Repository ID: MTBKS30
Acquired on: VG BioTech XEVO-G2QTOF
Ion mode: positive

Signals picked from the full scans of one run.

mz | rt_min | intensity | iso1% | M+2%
435.975 | 1.50 | 2.6e2 | - | -
137.055 | 1.50 | 1.4e2 | - | -
431.944 | 1.50 | 1.3e2 | - | -
347.981 | 1.50 | 1.2e2 | - | -
186.112 | 1.50 | 1.1e2 | - | -
439.974 | 1.52 | 1.8e2 | - | -
112.013 | 1.53 | 1.3e2 | - | -
287.980 | 1.54 | 2.4e2 | - | -
201.957 | 1.54 | 2.3e2 | - | -
428.039 | 1.54 | 1.9e2 | - | -
123.054 | 1.54 | 1.7e2 | - | -
172.008 | 1.54 | 1.4e2 | - | -
164.072 | 1.56 | 3.5e2 | - | -
153.131 | 1.57 | 1.1e2 | - | -
242.066 | 1.60 | 1.7e2 | - | -
184.983 | 1.60 | 1.2e2 | - | -
201.952 | 1.60 | 2.8e2 | - | -
251.140 | 1.61 | 1.8e2 | - | -
113.963 | 1.61 | 1.6e2 | - | -
287.985 | 1.61 | 1.6e2 | - | -
256.131 | 1.62 | 1.3e2 | - | -
381.083 | 1.62 | 1.3e2 | - | -
438.972 | 1.62 | 1.2e2 | - | -
291.953 | 1.62 | 2.3e2 | - | -
428.042 | 1.63 | 1.5e2 | - | -
158.116 | 1.63 | 1.3e2 | - | -
111.013 | 1.63 | 1.2e2 | - | -
148.061 | 1.63 | 2.6e2 | - | -
437.972 | 1.63 | 2.6e2 | - | -
344.091 | 1.64 | 2.7e2 | - | -
332.560 | 1.64 | 1.7e2 | - | -
130.023 | 1.64 | 1.3e2 | - | -
198.151 | 1.65 | 2.5e2 | - | -
175.021 | 1.65 | 1.8e2 | - | -
153.126 | 1.65 | 1.3e2 | - | -
165.057 | 1.66 | 3.5e2 | - | -
215.018 | 1.66 | 1.2e2 | - | -
182.960 | 1.66 | 1.3e2 | - | -
130.966 | 1.66 | 3.4e2 | - | -
393.978 | 1.66 | 1.9e2 | - | -
158.120 | 1.67 | 1.6e2 | - | -
287.979 | 1.67 | 1.4e2 | - | -
115.041 | 1.67 | 1.3e2 | - | -
332.565 | 1.67 | 1.9e2 | - | -
123.055 | 1.67 | 1.1e2 | - | -
114.057 | 1.67 | 1.4e2 | - | -
198.148 | 1.68 | 2.6e2 | - | -
437.970 | 1.68 | 2.3e2 | - | -
174.077 | 1.68 | 1.2e2 | - | -
381.089 | 1.68 | 1.5e2 | - | -
172.095 | 1.68 | 1.1e2 | - | -
184.987 | 1.68 | 1.9e2 | - | -
148.061 | 1.69 | 2.4e2 | - | -
241.155 | 1.69 | 2.0e2 | - | -
114.054 | 1.69 | 2.2e2 | - | -
182.983 | 1.69 | 1.8e2 | - | -
158.114 | 1.69 | 1.5e2 | - | -
393.979 | 1.69 | 1.3e2 | - | -
166.090 | 1.69 | 1.3e2 | - | -
98.984 | 1.70 | 1.3e2 | - | -
201.956 | 1.70 | 1.3e2 | - | -
230.988 | 1.70 | 3.4e2 | - | -
198.153 | 1.70 | 2.0e2 | - | -
153.126 | 1.70 | 1.1e2 | - | -
428.036 | 1.71 | 1.6e2 | - | -
128.950 | 1.71 | 3.5e2 | - | -
142.121 | 1.71 | 1.6e2 | - | -
158.119 | 1.72 | 1.5e2 | - | -
172.061 | 1.72 | 1.2e2 | - | -
335.938 | 1.72 | 2.4e2 | - | -
147.042 | 1.72 | 2.3e2 | - | -
123.053 | 1.72 | 1.3e2 | - | -
230.984 | 1.73 | 2.0e2 | - | -
130.047 | 1.73 | 2.1e2 | - | -
291.958 | 1.73 | 1.2e2 | - | -
230.990 | 1.76 | 2.1e2 | - | -
127.039 | 1.76 | 1.9e2 | - | -
123.046 | 1.77 | 3.1e2 | - | -
229.155 | 1.77 | 1.7e2 | - | -
111.006 | 1.77 | 1.6e2 | - | -
85.028 | 1.77 | 1.2e2 | - | -
166.071 | 1.78 | 3.8e2 | - | -
123.042 | 1.78 | 1.9e2 | - | -
376.199 | 1.78 | 1.5e2 | - | -
87.097 | 1.79 | 1.6e2 | - | -
176.090 | 1.79 | 1.5e2 | - | -
420.225 | 1.80 | 2.8e2 | - | -
414.242 | 1.81 | 1.9e2 | - | -
87.100 | 1.81 | 1.7e2 | - | -
308.082 | 1.82 | 2.3e2 | - | -
147.029 | 1.82 | 1.8e2 | - | -
318.111 | 1.83 | 2.1e2 | - | -
113.963 | 1.83 | 1.6e2 | - | -
318.120 | 1.84 | 2.0e2 | 36 | -
322.105 | 1.84 | 1.6e2 | - | -
307.589 | 1.85 | 1.8e2 | - | -
176.038 | 1.85 | 1.5e2 | - | -
156.065 | 1.85 | 1.4e2 | - | -
169.978 | 1.86 | 1.4e2 | - | -
148.062 | 1.86 | 1.2e2 | - | -
158.002 | 1.86 | 1.1e2 | - | -
136.063 | 1.87 | 2.3e2 | - | -
212.093 | 1.90 | 2.1e2 | - | -
142.121 | 1.91 | 3.9e2 | - | -
198.151 | 1.91 | 2.3e2 | - | -
307.088 | 1.91 | 2.3e2 | - | -
147.029 | 1.91 | 2.1e2 | - | -
405.098 | 1.91 | 2.1e2 | - | -
476.133 | 1.91 | 1.6e2 | - | -
158.008 | 1.91 | 1.2e2 | - | -
232.096 | 1.91 | 1.4e2 | - | -
284.096 | 1.92 | 2.9e2 | - | -
114.971 | 1.92 | 1.4e2 | - | -
203.180 | 1.93 | 3.5e2 | - | -
259.072 | 1.93 | 2.3e2 | - | -
111.022 | 1.93 | 1.9e2 | - | -
341.136 | 1.93 | 2.9e2 | - | -
186.954 | 1.93 | 2.5e2 | - | -
137.046 | 1.93 | 2.5e2 | - | -
201.168 | 1.94 | 3.1e2 | - | -
267.099 | 1.94 | 2.1e2 | - | -
147.025 | 1.94 | 1.3e2 | - | -
157.012 | 1.94 | 1.2e2 | - | -
140.996 | 1.94 | 1.2e2 | - | -
308.192 | 1.94 | 1.6e2 | - | -
264.122 | 1.94 | 1.4e2 | - | -
130.050 | 1.94 | 1.1e2 | - | -
229.151 | 1.94 | 3.9e2 | - | -
198.080 | 1.94 | 1.2e2 | - | -
127.038 | 1.95 | 1.9e2 | - | -
114.054 | 1.95 | 1.6e2 | - | -
308.098 | 1.95 | 1.7e2 | - | -
112.019 | 1.95 | 1.6e2 | - | -
146.058 | 1.95 | 1.4e2 | - | -
341.142 | 1.95 | 1.1e2 | - | -
204.985 | 1.96 | 2.3e2 | - | -
163.041 | 1.96 | 1.5e2 | - | -
184.990 | 1.96 | 1.4e2 | - | -
186.074 | 1.96 | 1.4e2 | - | -
116.052 | 1.96 | 2.4e2 | - | -
184.982 | 1.96 | 1.8e2 | - | -
128.953 | 1.96 | 1.8e2 | - | -
244.152 | 1.97 | 1.3e2 | - | -
326.139 | 1.98 | 4.0e2 | - | -
186.956 | 1.98 | 1.9e2 | - | -
237.081 | 1.99 | 2.2e2 | - | -
302.088 | 1.99 | 1.4e2 | - | -
138.090 | 1.99 | 1.8e2 | - | -
259.076 | 2.00 | 3.6e2 | - | -
146.061 | 2.00 | 1.3e2 | - | -
147.930 | 2.00 | 1.2e2 | - | -
113.961 | 2.00 | 1.2e2 | - | -
292.051 | 2.00 | 1.2e2 | - | -
415.106 | 2.00 | 1.2e2 | - | -
197.081 | 2.00 | 3.8e2 | - | -
132.099 | 2.00 | 3.1e2 | - | -
165.056 | 2.00 | 1.4e2 | - | -
128.949 | 2.00 | 3.2e2 | - | -
186.958 | 2.00 | 2.9e2 | - | -
457.170 | 2.00 | 1.9e2 | - | -
289.052 | 2.00 | 1.3e2 | - | -
209.093 | 2.01 | 1.5e2 | - | -
476.121 | 2.01 | 3.6e2 | - | -
123.044 | 2.01 | 2.9e2 | - | -
325.149 | 2.01 | 2.4e2 | - | -
132.104 | 2.01 | 1.9e2 | - | -
125.065 | 2.01 | 1.6e2 | - | -
241.155 | 2.01 | 1.5e2 | - | -
289.065 | 2.01 | 1.3e2 | - | -
282.139 | 2.01 | 1.2e2 | - | -
259.073 | 2.01 | 3.1e2 | - | -
121.064 | 2.01 | 2.4e2 | - | -
204.088 | 2.01 | 2.0e2 | - | -
369.055 | 2.01 | 1.8e2 | - | -
438.175 | 2.01 | 1.1e2 | - | -
175.089 | 2.02 | 3.3e2 | - | -
182.985 | 2.02 | 2.1e2 | - | -
96.960 | 2.02 | 1.3e2 | - | -
186.954 | 2.03 | 2.0e2 | - | -
306.100 | 2.03 | 1.9e2 | - | -
355.097 | 2.03 | 1.2e2 | - | -
307.082 | 2.04 | 2.3e2 | - | -
163.036 | 2.04 | 1.8e2 | - | -
127.037 | 2.04 | 1.4e2 | - | -
97.027 | 2.04 | 1.3e2 | - | -
166.087 | 2.06 | 4.2e2 | - | -
141.958 | 2.06 | 3.8e2 | - | -
145.049 | 2.06 | 3.7e2 | - | -
433.226 | 2.06 | 2.6e2 | - | -
318.043 | 2.06 | 2.6e2 | - | -
282.153 | 2.06 | 2.1e2 | - | -
310.181 | 2.06 | 2.0e2 | - | -
114.055 | 2.06 | 1.5e2 | - | -
120.082 | 2.07 | 2.6e2 | - | -
127.041 | 2.07 | 2.3e2 | - | -
85.027 | 2.07 | 1.6e2 | - | -
474.100 | 2.07 | 1.3e2 | - | -
432.228 | 2.07 | 4.0e2 | - | -
159.962 | 2.07 | 1.7e2 | - | -
138.997 | 2.07 | 1.5e2 | - | -
339.067 | 2.07 | 1.3e2 | - | -
139.003 | 2.08 | 1.8e2 | - | -
202.951 | 2.09 | 3.0e2 | - | -
141.960 | 2.09 | 2.6e2 | - | -
148.058 | 2.09 | 1.5e2 | - | -
112.018 | 2.09 | 1.2e2 | - | -
310.186 | 2.10 | 3.7e2 | 19 | -
166.071 | 2.10 | 2.2e2 | - | -
506.129 | 2.10 | 1.6e2 | - | -
210.072 | 2.10 | 1.4e2 | - | -
607.245 | 2.11 | 2.3e2 | - | -
169.978 | 2.11 | 2.2e2 | - | -
128.950 | 2.11 | 3.7e2 | - | -
307.083 | 2.11 | 1.5e2 | - | -
356.103 | 2.12 | 1.7e2 | - | -
352.235 | 2.12 | 3.6e2 | - | -
186.959 | 2.12 | 1.5e2 | - | -
271.074 | 2.13 | 3.7e2 | - | -
202.949 | 2.13 | 3.0e2 | - | -
341.134 | 2.13 | 1.8e2 | - | -
311.136 | 2.13 | 1.2e2 | - | -
311.126 | 2.13 | 3.9e2 | - | -
88.111 | 2.13 | 3.6e2 | - | -
460.231 | 2.13 | 2.0e2 | - | -
308.197 | 2.13 | 2.0e2 | - | -
169.975 | 2.14 | 2.2e2 | - | -
293.115 | 2.14 | 1.7e2 | - | -
182.980 | 2.14 | 1.2e2 | - | -
606.257 | 2.14 | 2.6e2 | - | -
217.539 | 2.14 | 1.2e2 | - | -
150.073 | 2.15 | 3.7e2 | - | -
467.049 | 2.15 | 2.6e2 | - | -
390.141 | 2.15 | 2.6e2 | - | -
412.083 | 2.15 | 1.5e2 | - | -
461.218 | 2.15 | 1.5e2 | - | -
139.041 | 2.15 | 1.2e2 | - | -
489.214 | 2.15 | 1.2e2 | - | -
371.100 | 2.16 | 3.2e2 | - | -
110.018 | 2.16 | 2.6e2 | - | -
468.052 | 2.16 | 1.8e2 | - | -
603.222 | 2.16 | 1.4e2 | - | -
169.051 | 2.16 | 1.3e2 | - | -
179.037 | 2.16 | 1.2e2 | - | -
345.146 | 2.17 | 3.4e2 | - | -
353.083 | 2.17 | 2.8e2 | - | -
426.027 | 2.17 | 2.7e2 | - | -
197.042 | 2.17 | 2.4e2 | - | -
148.059 | 2.17 | 1.3e2 | - | -
313.088 | 2.17 | 1.3e2 | - | -
409.055 | 2.17 | 3.0e2 | - | -
328.200 | 2.17 | 2.8e2 | - | -
128.949 | 2.17 | 2.3e2 | - | -
181.047 | 2.17 | 2.1e2 | - | -
373.108 | 2.17 | 1.6e2 | - | -
416.157 | 2.17 | 1.4e2 | - | -
271.067 | 2.17 | 1.3e2 | - | -
388.121 | 2.17 | 1.3e2 | - | -
337.086 | 2.17 | 1.2e2 | - | -
373.119 | 2.18 | 3.0e2 | - | -
443.161 | 2.18 | 2.5e2 | - | -
139.038 | 2.18 | 2.4e2 | - | -
157.048 | 2.18 | 2.3e2 | - | -
129.053 | 2.18 | 1.6e2 | - | -
165.050 | 2.18 | 1.3e2 | - | -
125.064 | 2.21 | 4.1e2 | - | -
265.118 | 2.21 | 1.4e2 | - | -
413.193 | 2.21 | 1.4e2 | - | -
186.953 | 2.21 | 1.3e2 | - | -
247.129 | 2.22 | 2.9e2 | - | -
128.952 | 2.23 | 2.4e2 | - | -
373.104 | 2.23 | 2.4e2 | - | -
322.208 | 2.23 | 1.4e2 | - | -
341.057 | 2.23 | 1.3e2 | - | -
138.052 | 2.23 | 3.8e2 | - | -
130.048 | 2.23 | 1.4e2 | - | -
308.086 | 2.23 | 1.4e2 | - | -
291.086 | 2.24 | 1.6e2 | - | -
113.058 | 2.25 | 1.1e2 | - | -
192.068 | 2.27 | 3.8e2 | - | -
289.090 | 2.27 | 2.0e2 | - | -
127.037 | 2.27 | 1.6e2 | - | -
181.051 | 2.27 | 1.4e2 | - | -
192.065 | 2.27 | 3.2e2 | - | -
138.093 | 2.28 | 3.7e2 | - | -
220.119 | 2.28 | 2.4e2 | - | -
190.084 | 2.28 | 1.7e2 | - | -
169.978 | 2.29 | 2.5e2 | - | -
103.053 | 2.29 | 2.4e2 | - | -
542.229 | 2.30 | 3.7e2 | - | -
107.049 | 2.30 | 1.6e2 | - | -
111.024 | 2.30 | 1.8e2 | - | -
485.214 | 2.30 | 1.5e2 | - | -
148.060 | 2.30 | 1.4e2 | - | -
245.056 | 2.30 | 1.2e2 | - | -
197.080 | 2.31 | 3.9e2 | - | -
237.088 | 2.31 | 3.4e2 | - | -
158.002 | 2.31 | 1.2e2 | - | -
190.147 | 2.32 | 2.0e2 | - | -
158.571 | 2.32 | 1.6e2 | - | -
171.149 | 2.32 | 1.4e2 | - | -
182.989 | 2.32 | 1.4e2 | - | -
156.101 | 2.32 | 1.2e2 | - | -
619.252 | 2.33 | 1.6e2 | - | -
112.019 | 2.33 | 1.6e2 | - | -
113.965 | 2.33 | 1.5e2 | - | -
136.112 | 2.33 | 1.3e2 | - | -
287.122 | 2.33 | 1.9e2 | - | -
188.040 | 2.33 | 1.7e2 | - | -
195.122 | 2.36 | 2.0e2 | - | -
128.950 | 2.36 | 3.4e2 | - | -
171.992 | 2.36 | 1.8e2 | - | -
182.080 | 2.36 | 1.6e2 | - | -
308.093 | 2.36 | 1.5e2 | - | -
359.090 | 2.37 | 3.6e2 | - | -
186.957 | 2.37 | 3.4e2 | - | -
111.020 | 2.37 | 2.7e2 | - | -
606.232 | 2.37 | 2.0e2 | - | -
206.117 | 2.37 | 1.5e2 | - | -
113.961 | 2.37 | 1.4e2 | - | -
154.992 | 2.37 | 1.2e2 | - | -
167.093 | 2.37 | 1.1e2 | - | -
141.960 | 2.37 | 2.5e2 | - | -
127.073 | 2.37 | 1.1e2 | - | -
202.951 | 2.37 | 3.3e2 | - | -
278.603 | 2.37 | 2.4e2 | - | -
365.199 | 2.37 | 1.2e2 | - | -
196.097 | 2.37 | 1.2e2 | - | -
484.206 | 2.38 | 2.8e2 | - | -
278.608 | 2.38 | 2.4e2 | - | -
112.017 | 2.38 | 1.5e2 | - | -
227.106 | 2.38 | 1.4e2 | - | -
157.999 | 2.38 | 1.2e2 | - | -
382.187 | 2.38 | 1.6e2 | - | -
163.036 | 2.38 | 1.5e2 | - | -
619.248 | 2.39 | 2.1e2 | - | -
467.044 | 2.39 | 1.9e2 | - | -
221.091 | 2.39 | 1.7e2 | - | -
331.078 | 2.39 | 1.5e2 | - | -
157.047 | 2.39 | 1.4e2 | - | -
279.135 | 2.39 | 1.4e2 | - | -
169.975 | 2.39 | 2.4e2 | - | -
169.048 | 2.39 | 1.9e2 | - | -
147.045 | 2.39 | 1.1e2 | - | -
202.112 | 2.40 | 3.3e2 | - | -
157.051 | 2.40 | 2.6e2 | - | -
171.063 | 2.40 | 2.1e2 | - | -
112.018 | 2.40 | 1.5e2 | - | -
147.932 | 2.41 | 1.1e2 | - | -
113.060 | 2.41 | 1.4e2 | - | -
355.095 | 2.43 | 2.4e2 | - | -
258.073 | 2.43 | 2.0e2 | - | -
171.992 | 2.43 | 1.2e2 | - | -
111.021 | 2.44 | 2.2e2 | - | -
374.114 | 2.44 | 1.4e2 | - | -
299.142 | 2.44 | 1.2e2 | - | -
139.045 | 2.44 | 1.2e2 | - | -
371.098 | 2.44 | 3.2e2 | - | -
373.121 | 2.44 | 2.8e2 | - | -
155.034 | 2.44 | 2.4e2 | - | -
517.148 | 2.44 | 1.9e2 | - | -
467.051 | 2.44 | 1.6e2 | - | -
181.050 | 2.44 | 1.6e2 | - | -
221.601 | 2.44 | 1.6e2 | - | -
129.050 | 2.45 | 1.3e2 | - | -
175.061 | 2.46 | 3.7e2 | - | -
141.959 | 2.46 | 2.3e2 | - | -
140.072 | 2.46 | 1.6e2 | - | -
372.101 | 2.46 | 1.4e2 | - | -
159.964 | 2.46 | 1.3e2 | - | -
547.139 | 2.46 | 1.1e2 | - | -
193.069 | 2.46 | 4.1e2 | - | -
157.051 | 2.46 | 3.1e2 | - | -
139.039 | 2.46 | 2.8e2 | - | -
203.141 | 2.46 | 2.8e2 | - | -
709.196 | 2.46 | 2.2e2 | - | -
411.076 | 2.46 | 2.1e2 | - | -
727.204 | 2.46 | 1.9e2 | - | -
111.045 | 2.46 | 1.5e2 | - | -
483.208 | 2.46 | 1.2e2 | - | -
371.103 | 2.47 | 2.4e2 | - | -
327.107 | 2.47 | 2.2e2 | - | -
337.092 | 2.47 | 2.1e2 | - | -
353.086 | 2.47 | 1.4e2 | - | -
130.050 | 2.47 | 1.4e2 | - | -
199.990 | 2.47 | 1.3e2 | - | -
709.223 | 2.48 | 1.1e2 | - | -
112.076 | 2.48 | 2.1e2 | - | -
308.093 | 2.48 | 1.4e2 | - | -
202.951 | 2.49 | 2.7e2 | - | -
186.955 | 2.49 | 2.3e2 | - | -
321.146 | 2.49 | 1.4e2 | - | -
365.114 | 2.49 | 1.3e2 | - | -
111.022 | 2.51 | 3.0e2 | - | -
89.505 | 2.51 | 1.6e2 | - | -
147.043 | 2.52 | 1.7e2 | - | -
115.075 | 2.52 | 1.5e2 | - | -
148.059 | 2.53 | 1.1e2 | - | -
182.081 | 2.54 | 1.3e2 | - | -
179.033 | 2.54 | 1.1e2 | - | -
171.989 | 2.54 | 2.1e2 | - | -
